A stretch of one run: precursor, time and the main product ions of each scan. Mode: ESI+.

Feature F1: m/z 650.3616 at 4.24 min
414.2967:49
222.0979:126
204.0864:999
186.0752:145
168.0667:72
138.0554:97
126.0550:51

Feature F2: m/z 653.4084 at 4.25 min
650.6870:54
650.3566:46
650.0272:104
583.2296:46
415.3134:47
414.2932:78
339.2704:103
205.0894:104
204.0858:999
187.0795:81
186.0758:425
169.0678:41
168.0647:289
149.1330:52
144.0619:88
139.0572:61
138.0547:547
127.0599:61
127.0352:64
126.0557:264
89.0579:66

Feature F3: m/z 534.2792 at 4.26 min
512.2650:44
511.2563:154
493.2484:76
484.2645:169
483.2626:674
481.2456:55
467.2593:43
466.2545:269
465.2536:886
449.2505:76
448.2459:280
447.2418:999
431.2386:50
430.2338:220
429.2311:905
412.2234:137
411.2208:514
393.2103:135

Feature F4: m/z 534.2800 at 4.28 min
519.3790:128
512.2562:45
511.2549:162
501.3668:120
501.2729:68
493.2477:79
484.3585:44
484.2680:190
483.3595:240
483.2620:754
467.2579:54
466.2549:247
465.2513:918
448.2449:215
447.2415:999
430.2349:260
429.2315:944
412.2243:140
411.2223:541
394.2114:46
393.2088:95
337.2536:90
147.1116:126
130.0867:96

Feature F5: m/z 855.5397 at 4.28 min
855.5283:999
838.5331:95
837.5198:104
789.0995:49
771.5033:34
630.3958:35
525.2922:41
465.2480:77
453.2593:107
447.2375:39
446.2608:48
429.2375:52
393.2030:35
355.2623:52
133.0854:39

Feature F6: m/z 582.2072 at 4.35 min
578.1979:125
577.1986:492
561.1882:61
560.1876:276
559.1855:999
543.1759:53
542.1788:112
541.1746:494
531.1961:76
513.1768:152
495.1703:72
489.1768:94
487.1966:78
471.1658:80
461.1885:128
453.1595:141
451.1808:74
443.1747:118
437.1277:61
425.1677:230
407.1559:88
393.1418:94
363.1592:65
351.1862:62
228.1809:67
227.1772:190
212.1457:53
84.9604:58

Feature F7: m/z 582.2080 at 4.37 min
578.2028:160
577.1942:839
561.1838:109
560.1880:387
559.1830:999
542.1797:224
541.1773:418
532.2006:75
531.1917:111
513.1807:84
495.1678:80
471.1633:223
469.1930:87
461.1892:125
451.1795:113
444.1811:83
443.1766:282
437.1197:100
425.1548:80
411.1412:88
407.1530:175
393.1384:72
363.1652:71
228.1798:75
227.1813:249
209.1282:83
185.1348:109
171.1125:100

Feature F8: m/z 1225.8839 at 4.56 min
819.5884:149
818.5870:514
817.5822:999
800.5756:132
799.5718:232
781.5616:56
392.2870:97
391.2849:380
374.2772:226
373.2740:937
356.2665:74
355.2635:295

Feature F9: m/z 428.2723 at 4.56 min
411.2192:128
393.2078:57
373.2754:95
356.2653:262
355.2628:999
337.2513:70
213.1623:46
159.1156:46

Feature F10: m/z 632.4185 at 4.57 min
632.4161:71
465.2542:42
447.2390:49
428.2701:50
391.2849:47
374.2777:114
373.2742:427
356.2666:261
355.2632:999
337.2508:44

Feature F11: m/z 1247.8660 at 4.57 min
855.5300:54
841.5724:140
840.5683:558
839.5647:999
837.5574:40
633.4132:63
632.9127:174
632.4115:194
449.2873:112
432.2807:170
431.2769:690
429.2622:46
373.2731:54

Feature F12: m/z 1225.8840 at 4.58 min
819.5869:138
818.5873:514
817.5817:951
801.5785:46
800.5750:120
799.5718:269
781.5685:53
392.2875:115
391.2836:325
374.2768:254
373.2739:999
356.2672:81
355.2624:308

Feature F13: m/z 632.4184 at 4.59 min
632.4117:50
465.2520:44
428.2660:46
427.2572:91
419.2639:55
391.2832:58
374.2750:98
373.2730:453
356.2670:278
355.2623:999

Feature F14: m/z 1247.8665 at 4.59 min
841.5714:174
840.5670:455
839.5631:999
838.5486:74
837.5502:103
632.9144:84
632.4110:75
449.2850:96
432.2816:169
431.2780:619
429.2604:140
373.2709:50

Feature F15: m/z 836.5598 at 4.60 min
632.9086:54
632.4104:78
631.9070:42
631.4026:65
449.2850:145
447.2705:153
432.2800:194
431.2753:835
430.2640:244
429.2608:999
407.2787:57
389.2701:50

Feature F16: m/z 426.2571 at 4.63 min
409.2359:139
409.2014:128
408.7454:144
408.2827:63
408.2461:128
407.7371:83
407.2319:117
389.2678:434
373.2653:73
372.2596:280
371.2575:999
369.2466:94
360.0985:63
355.2658:198
354.2489:220
353.2465:801
335.2358:465
318.2252:76
317.2227:106
305.2253:77
301.2134:78
297.1862:75
259.1687:82
229.1589:133
225.1263:69
211.1497:81
145.1024:86
95.0849:75

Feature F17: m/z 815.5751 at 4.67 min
459.4121:52
415.1921:86
408.2759:71
407.2778:353
405.2623:166
391.2754:65
390.2756:86
389.2702:630
387.2563:284
374.2762:228
373.2749:999
372.2608:142
371.2587:313
370.2395:74
369.2388:120
356.2663:107
355.2676:178
354.2476:121
353.2456:68
352.2341:76
351.2309:177
335.2429:57
231.1752:62
209.1547:62
149.1315:66

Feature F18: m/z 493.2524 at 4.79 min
484.2601:123
483.2618:447
467.2567:49
466.2561:133
465.2508:690
449.2461:62
448.2448:270
447.2430:999
435.2528:65
432.2793:121
431.2777:198
430.2356:181
429.2327:701
417.2374:125
413.2317:45
412.2226:138
411.2191:526
399.2222:50
395.2363:50
394.2226:65
393.2136:94
355.2614:45
107.0893:53

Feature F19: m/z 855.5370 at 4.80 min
855.5297:999
853.5128:6
838.5126:9
837.5150:9
805.5012:6
743.8851:8
651.8895:7
651.3889:17
642.3820:9
633.3807:11
625.3729:9
624.3655:14
615.3469:7
597.8629:9
484.2805:7
483.2595:16
465.2491:16
453.2614:18
448.2732:8
447.2554:26
445.2604:14
433.3367:6
373.2716:28
359.2578:10
356.2592:10
355.2638:26
341.2543:16
335.2309:8

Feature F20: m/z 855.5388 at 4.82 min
855.5309:999
853.5087:29
851.4726:24
837.5164:25
724.8198:24
651.3483:24
633.8707:29
483.2627:53
465.2422:29
453.2553:31
451.2469:27
448.2762:108
447.2700:361
415.3152:26
379.3011:25
355.2657:41

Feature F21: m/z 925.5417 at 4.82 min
522.2847:61
519.2502:67
518.2454:282
517.2429:999
457.2238:58
440.2177:40
439.2106:132
421.2047:102
397.2044:73
379.1945:47
245.1182:64

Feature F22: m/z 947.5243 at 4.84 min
544.2689:44
541.2368:108
540.2324:332
539.2238:999
538.2491:130
431.2767:144

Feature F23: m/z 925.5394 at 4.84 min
922.0302:57
881.5324:48
523.2893:47
523.2373:72
522.2853:122
519.2444:131
518.2452:217
517.2416:999
499.2249:55
457.2178:154
440.2256:83
439.2087:154
429.2616:79
421.1892:64
416.2112:55
415.2145:82
398.2032:47
397.1992:68
361.1740:41
249.1173:43
245.1160:70
191.0704:41

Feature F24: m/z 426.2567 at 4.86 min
426.2515:106
417.7504:53
417.2469:112
409.2074:99
408.7430:81
408.2442:81
399.7412:48
399.2355:85
390.2306:59
389.2697:99
372.2623:101
371.2588:476
355.2577:46
354.2516:268
353.2480:999
336.2408:84
335.2363:378
317.2268:89
271.1705:79
253.1590:45
245.1539:68
227.1430:46

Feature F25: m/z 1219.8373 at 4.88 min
815.5600:150
814.5561:532
813.5526:999
796.5453:47
795.5425:85
408.2837:90
407.2797:330
390.2724:122
389.2694:466
371.2587:87
354.2517:43
353.2475:156

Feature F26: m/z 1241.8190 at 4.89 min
837.5403:145
836.5367:522
835.5336:999
833.5187:82
629.8901:62
629.3890:95
447.2727:42
430.2654:107
429.2621:432

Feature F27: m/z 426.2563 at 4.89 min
426.2520:111
417.7507:72
417.2467:107
409.2044:118
408.7457:94
408.2430:206
399.7363:65
399.2381:117
390.2303:54
389.2688:116
372.2609:104
371.2578:397
355.2546:53
354.2505:260
353.2481:999
336.2388:80
335.2370:386
317.2268:65
307.2417:56
271.1687:100
253.1582:49
245.1560:75
243.1384:50

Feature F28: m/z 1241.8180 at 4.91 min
837.5403:141
836.5375:475
835.5336:999
834.5219:42
833.5215:81
629.8907:58
629.3873:77
430.2650:111
429.2611:455

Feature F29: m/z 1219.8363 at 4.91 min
815.5568:139
814.5544:454
813.5520:916
795.5469:59
409.2862:44
408.2840:242
407.2795:999
390.2721:103
389.2692:405
371.2569:63
353.2478:101

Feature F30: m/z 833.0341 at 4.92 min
630.3911:52
629.8895:113
629.3887:155
447.2712:129
430.2647:210
429.2613:999
427.2458:131
424.3034:42
407.2781:55

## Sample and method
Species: Homo sapiens
Acquired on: maXis
Preparation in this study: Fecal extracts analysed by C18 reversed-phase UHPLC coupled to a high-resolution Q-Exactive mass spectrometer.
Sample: material: feces; clinical group: ulcerative colitis
Dataset: IBD Severity Part 2 Human Samples
